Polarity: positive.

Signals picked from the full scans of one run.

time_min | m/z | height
0.33 | 770.857 | 1.4e5
0.33 | 634.881 | 1.4e5
0.33 | 498.904 | 1.3e5
0.33 | 718.846 | 1.3e5
0.33 | 378.904 | 1.3e5
0.33 | 582.868 | 1.2e5
0.33 | 786.829 | 1.1e5
0.33 | 854.818 | 1.1e5
0.33 | 514.880 | 1.1e5
0.33 | 838.847 | 1.1e5
0.33 | 650.855 | 1.0e5
0.33 | 462.866 | 7.2e4
0.33 | 922.806 | 6.8e4
0.33 | 906.832 | 6.4e4
0.33 | 174.939 | 5.2e4
0.33 | 990.797 | 4.5e4
0.33 | 734.816 | 4.2e4
0.33 | 802.807 | 4.1e4
0.33 | 870.793 | 3.6e4
0.33 | 974.820 | 3.3e4
0.33 | 666.830 | 3.3e4
0.33 | 938.780 | 2.6e4
0.33 | 90.976 | 2.4e4
0.33 | 106.950 | 2.2e4
0.33 | 310.915 | 2.1e4
0.33 | 294.940 | 1.6e4
0.33 | 200.042 | 1.5e4
0.33 | 448.891 | 1.3e4
0.33 | 896.800 | 1.3e4
0.33 | 820.823 | 1.2e4
0.33 | 888.810 | 1.2e4
0.33 | 862.807 | 1.1e4
0.33 | 828.813 | 1.1e4
0.34 | 598.843 | 4.1e4
0.34 | 394.877 | 4.0e4
0.34 | 530.854 | 3.5e4
0.34 | 219.086 | 3.0e4
0.34 | 122.924 | 2.4e4
0.34 | 234.075 | 2.2e4
0.34 | 235.059 | 1.8e4
